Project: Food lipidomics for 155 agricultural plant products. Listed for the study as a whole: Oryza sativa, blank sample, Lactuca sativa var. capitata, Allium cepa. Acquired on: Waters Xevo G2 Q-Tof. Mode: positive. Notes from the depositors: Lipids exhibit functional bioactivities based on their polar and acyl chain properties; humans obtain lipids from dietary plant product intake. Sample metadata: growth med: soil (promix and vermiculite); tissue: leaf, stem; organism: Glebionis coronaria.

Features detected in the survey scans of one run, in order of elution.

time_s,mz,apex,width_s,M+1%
599,892.541,4.3e2,2,-
599,1148.836,4.1e2,2,-
599,188.960,9.3e2,5,-
599,1057.973,7.4e2,2,-
599,906.880,3.6e2,2,-
599,848.815,3.4e2,3,-
599,782.554,3.2e2,2,-
600,872.571,9.9e2,6,54
600,241.202,3.3e2,3,-
600,846.807,6.4e2,2,-
600,169.138,6.1e2,3,-
600,1056.957,5.3e2,2,-
600,190.960,8.2e2,6,-
600,536.426,6.7e2,3,-
600,887.863,3.3e2,2,-
601,149.024,9.3e2,3,-
601,149.932,8.3e2,4,-
601,1058.994,5.0e2,2,-
601,715.507,4.8e2,3,-
601,183.151,4.2e2,4,-
601,279.171,3.9e2,2,-
601,759.797,3.3e2,1,-
601,575.506,3.7e2,3,-
601,777.801,9.2e2,5,-
601,778.819,7.0e2,2,-
601,759.560,3.3e2,2,-
602,712.484,6.3e2,7,-
602,149.027,6.1e2,3,-
602,241.208,3.8e2,3,-
602,545.511,4.6e2,3,-
602,710.468,3.6e2,3,-
602,169.134,6.2e2,2,-
602,392.294,3.7e2,1,-
602,111.093,3.0e2,14,-
603,778.785,6.3e2,3,-
603,1147.883,3.9e2,4,-
603,984.865,3.0e2,2,-
603,714.503,1.0e3,6,-
603,171.148,5.3e2,4,-
603,697.470,5.0e2,3,-
603,1417.043,4.6e2,2,-
603,695.455,4.5e2,7,-
603,1058.989,1.2e3,1,-
603,536.434,6.8e2,4,-
603,893.535,4.6e2,4,-
603,125.109,3.4e2,3,-
603,690.507,9.5e2,13,-
603,190.956,7.9e2,3,-
603,545.500,4.3e2,3,-
603,128.109,4.0e2,4,-
603,1427.974,3.0e2,3,-
604,760.575,4.1e2,3,-
604,169.136,5.2e2,2,-
604,183.155,3.6e2,2,-
604,984.891,6.9e2,3,73
604,951.865,6.7e2,3,-
604,1002.719,5.2e2,1,-
604,139.118,3.9e2,2,-
604,777.807,9.0e2,1,-
604,1061.020,6.7e2,3,-
604,715.502,5.1e2,6,-
604,149.030,4.8e2,2,-
604,691.506,4.7e2,5,44
604,537.440,3.2e2,2,-
604,424.793,2.9e2,1,-
605,871.579,1.1e3,2,-
605,149.935,7.7e2,7,-
605,999.716,5.2e2,4,-
605,425.796,4.7e2,2,-
605,951.848,4.6e2,4,-
605,780.539,3.9e2,2,-
605,716.537,3.6e2,1,-
605,782.555,3.2e2,2,-
605,912.838,1.4e3,4,-
605,911.805,1.0e3,2,-
605,1001.719,5.7e2,6,-
605,953.870,4.3e2,4,-
605,1148.883,3.3e2,2,-
605,1000.707,3.3e2,2,-
605,535.430,4.7e2,3,-
605,691.523,4.2e2,2,-
605,938.863,4.0e2,2,-
606,952.870,7.6e2,5,-
606,873.564,3.7e2,2,-
606,170.132,8.5e2,2,-
606,850.841,5.5e2,4,-
606,1416.067,4.0e2,2,-
606,392.287,3.7e2,2,-
606,199.176,3.4e2,2,-
606,713.466,3.3e2,2,-
606,936.858,5.3e2,5,80
606,1150.874,3.5e2,4,-
606,129.103,4.1e2,3,-
606,985.904,3.4e2,2,-
606,663.601,2.9e2,2,-
607,1147.872,5.1e2,1,-
607,536.425,5.0e2,3,-
607,999.725,3.7e2,2,-
607,1000.706,3.4e2,1,-
607,171.146,4.3e2,3,-
607,183.147,3.8e2,2,-
607,575.500,5.8e2,1,37
607,1060.995,5.4e2,2,-
607,429.378,3.9e2,3,-
607,1149.865,3.9e2,3,-
607,613.576,3.8e2,2,-
607,713.479,3.3e2,2,-
607,167.036,3.1e2,2,-
607,1148.841,3.1e2,3,-
607,171.155,3.0e2,1,-
608,1149.878,4.8e2,2,-
608,977.897,4.3e2,3,-
608,952.885,3.9e2,2,-
608,688.506,3.4e2,6,-
608,1148.864,3.4e2,2,-
608,927.857,6.7e2,2,-
608,851.835,4.4e2,6,-
608,139.124,3.6e2,11,-
608,712.487,7.1e2,2,-
608,758.568,5.6e2,4,-
608,893.531,4.7e2,1,-
608,894.530,4.3e2,3,-
608,888.851,1.1e3,2,-
608,690.492,1.0e3,2,-
608,716.507,4.7e2,2,-
608,937.877,3.5e2,4,-
608,151.124,3.3e2,3,-
609,170.128,1.0e3,2,-
609,688.489,3.4e2,1,-
609,425.797,4.2e2,1,-
609,190.961,9.7e2,5,-
610,850.829,5.9e2,7,-
610,719.454,3.2e2,3,-
610,927.842,9.5e2,2,75
610,183.152,3.9e2,2,-
610,782.570,3.5e2,5,-
611,1059.981,6.4e2,1,-
611,155.123,4.6e2,1,-
611,111.095,4.6e2,2,-
611,1089.930,4.1e2,3,-
611,915.857,4.0e2,2,-
611,207.159,3.2e2,5,-
611,938.861,3.1e2,3,-
611,780.551,2.9e2,4,-
611,977.710,5.6e2,3,-
611,1048.892,1.4e3,4,67
611,690.508,9.3e2,3,-
611,927.859,6.8e2,3,-
611,894.541,4.8e2,5,-
611,1050.919,4.0e2,2,-
611,691.497,3.7e2,2,-
611,537.433,3.7e2,4,-
612,888.846,1.3e3,1,-
612,928.871,7.2e2,2,-
612,188.958,6.3e2,5,-
612,125.109,3.7e2,6,-
612,975.704,3.1e2,4,-
612,778.793,4.7e2,2,-
612,779.816,4.5e2,1,-
612,167.036,3.8e2,2,-
612,977.695,3.6e2,3,44
612,873.580,3.6e2,2,-
612,850.816,8.5e2,2,-
612,536.431,7.7e2,10,-
612,169.131,7.3e2,5,-
613,1050.901,5.5e2,1,-
613,429.375,5.3e2,2,-
613,977.713,3.6e2,2,-
613,777.806,1.1e3,3,-
613,170.131,9.5e2,5,-
613,129.106,3.2e2,10,-
613,758.565,5.6e2,6,-
613,691.487,4.1e2,1,-
613,977.867,3.9e2,2,-
613,929.868,3.7e2,2,-
614,1049.911,9.8e2,3,-
614,851.832,6.2e2,3,-
614,914.870,4.7e2,7,-
614,889.856,4.0e2,2,-
614,780.541,3.5e2,1,-
614,975.713,5.7e2,2,-
614,151.123,3.3e2,3,-
614,976.894,4.3e2,1,-
615,1050.885,4.5e2,3,-
615,688.471,4.2e2,4,-
615,147.932,1.1e3,5,-
615,712.491,9.7e2,2,-
615,1050.913,4.4e2,2,72
615,1048.910,1.0e3,2,-
615,188.960,7.2e2,7,-
615,429.371,5.8e2,10,-
615,691.513,3.8e2,3,-
615,118.087,3.4e2,3,-
616,715.514,5.7e2,4,-
616,392.283,3.4e2,2,-
616,695.464,3.2e2,2,-
616,887.829,1.0e3,2,-
616,129.102,7.5e2,2,-
616,149.027,6.6e2,4,-
616,712.449,4.8e2,2,-
616,716.527,3.7e2,3,-
616,914.858,3.3e2,2,-
616,696.460,4.4e2,2,-
616,155.119,3.9e2,3,-
616,717.426,3.2e2,5,-
617,392.291,3.6e2,2,-
617,850.836,1.0e3,4,-
617,690.485,9.1e2,1,-
617,782.563,4.4e2,3,-
617,1049.921,4.2e2,2,-
617,688.491,3.8e2,4,-
618,170.131,9.3e2,8,-
618,893.506,3.4e2,2,-
618,199.171,3.2e2,2,-
618,673.482,3.1e2,2,-
618,425.797,4.9e2,2,-
618,169.134,6.1e2,2,-
619,851.837,6.4e2,4,-
619,575.499,5.1e2,2,-
619,714.503,1.0e3,9,-
619,938.879,4.1e2,3,-
619,198.156,3.8e2,2,-
619,171.149,3.6e2,4,-
620,445.357,4.8e2,2,-
620,939.892,3.8e2,2,-
620,892.888,3.6e2,3,-
620,906.895,3.1e2,2,-
620,241.205,3.1e2,2,-
620,151.122,3.1e2,2,-
620,392.284,8.1e2,3,-
620,149.936,6.7e2,3,-
620,872.572,1.1e3,13,-
620,188.959,9.7e2,8,-
620,873.590,5.9e2,3,-
620,851.849,4.9e2,3,-
620,207.162,3.6e2,3,-
621,850.826,6.1e2,2,-
621,695.461,4.4e2,3,-
621,183.149,6.2e2,2,-
621,429.364,5.8e2,2,-
621,758.571,5.0e2,4,37
621,137.108,3.6e2,2,-
622,198.164,3.1e2,1,-
622,714.520,4.1e2,3,-
622,410.388,7.1e2,2,-
622,712.485,6.7e2,2,-
622,169.136,5.5e2,1,-
622,886.809,4.2e2,2,-
622,691.507,3.6e2,2,-
622,782.567,3.3e2,2,-
623,759.557,3.6e2,1,-
623,850.847,5.7e2,3,-
623,158.153,4.0e2,1,-
623,895.530,3.7e2,2,-
623,241.203,4.5e2,5,-
624,960.900,9.0e2,3,-
624,893.537,4.8e2,3,-
624,392.288,3.9e2,5,-
624,535.426,3.5e2,2,-
624,167.033,2.9e2,2,-
624,977.711,5.9e2,1,-
624,873.563,4.8e2,2,-
624,691.520,4.0e2,2,55
624,338.340,3.0e2,4,-
624,170.128,9.4e2,3,-
624,850.827,5.8e2,2,-
624,697.477,4.2e2,2,-
624,888.828,1.0e3,2,-
624,961.891,3.4e2,1,-
625,391.284,1.4e3,15,-
625,690.503,1.1e3,4,-
625,716.514,4.4e2,3,-
625,872.578,7.5e2,3,-
625,190.959,7.4e2,5,-
625,913.865,3.4e2,2,-
625,715.516,3.0e2,1,-
625,977.706,1.2e3,3,83
625,976.719,6.1e2,2,-
625,894.535,3.9e2,2,-
626,691.491,3.2e2,2,-
626,167.039,3.1e2,2,-
626,927.860,9.6e2,6,-
626,139.122,4.3e2,3,-
626,575.505,5.7e2,3,-
626,128.109,4.4e2,2,-
626,575.494,8.1e2,2,-
627,975.710,1.2e3,4,64
627,691.510,4.2e2,2,-
627,1092.971,3.8e2,2,-
627,928.849,1.2e3,3,-
627,695.461,5.3e2,3,-
627,889.853,5.0e2,6,-
627,139.125,2.9e2,3,-
628,913.850,1.1e3,3,52
628,183.151,3.7e2,6,-
628,167.036,3.4e2,3,-
628,713.499,3.1e2,3,-
628,961.874,3.0e2,1,-
628,170.131,8.8e2,2,-
628,907.517,4.6e2,3,37
628,715.513,4.2e2,8,-
628,912.855,1.2e3,2,-
628,874.831,4.6e2,3,-
628,875.855,4.3e2,2,27
628,892.522,3.5e2,2,-
629,929.884,6.2e2,7,30
629,410.395,4.5e2,2,-
629,118.086,3.6e2,3,-
629,409.382,1.2e3,10,38
629,279.164,3.4e2,2,-
629,893.543,5.7e2,4,-
629,850.817,5.0e2,2,-
629,714.504,7.2e2,2,-
629,976.730,5.8e2,1,-
629,874.816,5.5e2,1,-
629,429.373,3.8e2,2,-
629,156.119,3.6e2,2,-
629,900.855,3.0e2,2,-
630,536.423,6.5e2,3,-
630,190.961,6.4e2,5,-
630,129.104,6.1e2,1,-
630,171.148,4.4e2,4,-
630,241.209,4.1e2,2,-
630,689.510,3.6e2,1,-
630,716.523,3.2e2,3,-
630,690.480,4.8e2,1,-
630,125.106,3.7e2,2,-
630,914.829,3.8e2,2,-
631,149.932,1.2e3,3,-
631,688.510,3.2e2,2,-
631,209.084,2.9e2,3,-
631,691.508,4.4e2,4,-
631,714.494,8.8e2,2,26
631,913.843,7.1e2,1,-
631,805.830,1.0e3,6,-
631,979.911,5.0e2,1,-
632,978.889,3.4e2,3,-
632,427.380,3.1e2,5,-
632,149.024,9.2e2,8,-
632,392.285,6.4e2,2,-
632,125.109,3.7e2,6,-
633,1125.051,6.3e2,1,100
633,757.559,3.9e2,1,-
633,445.371,2.9e2,1,-
633,690.512,7.9e2,2,-
633,873.578,3.8e2,3,-
633,536.440,6.4e2,4,-
633,450.359,3.0e2,1,-
634,712.500,6.6e2,4,-
634,169.134,6.4e2,9,-
634,695.461,5.4e2,3,-
634,338.337,3.7e2,2,-
634,780.559,3.5e2,2,-
634,688.487,4.9e2,3,-
634,188.958,7.2e2,4,-
634,279.157,3.2e2,2,-
635,692.510,3.2e2,2,-
635,429.373,4.8e2,5,-
635,712.488,4.3e2,2,-
635,413.801,4.1e2,2,-
635,851.849,3.4e2,4,-
635,425.797,4.2e2,2,-
636,713.496,4.9e2,2,-
636,125.107,2.9e2,2,-
636,1126.045,1.0e3,2,-
636,575.508,3.0e2,8,-
636,199.170,5.4e2,1,-
636,712.501,4.7e2,2,-
636,183.148,3.6e2,2,-
636,167.033,3.6e2,8,-
636,188.960,6.6e2,6,-
636,714.498,5.6e2,2,-
636,894.544,3.8e2,3,-
636,695.472,3.7e2,1,-
636,129.105,3.5e2,2,-
636,535.427,3.0e2,2,-
637,445.364,3.0e2,3,-
637,1126.055,1.1e3,2,40
637,114.089,4.9e2,2,-
637,872.562,5.0e2,2,-
637,871.592,9.2e2,3,-
637,915.879,4.1e2,1,-
637,429.380,3.5e2,2,-
638,1125.034,9.3e2,6,-
638,445.356,4.8e2,1,-
638,780.541,4.2e2,2,-
638,410.379,4.2e2,3,-
638,151.126,3.9e2,1,-
638,139.123,2.9e2,2,-
638,690.503,8.8e2,4,-
638,893.547,5.0e2,4,-
638,129.101,4.3e2,2,-
638,916.888,3.2e2,3,-
639,782.547,3.6e2,2,-
639,915.860,6.2e2,1,-
639,190.962,6.0e2,4,-
639,118.089,2.9e2,3,-
640,893.522,4.8e2,2,-
640,690.513,8.6e2,4,-
640,915.883,5.6e2,2,-
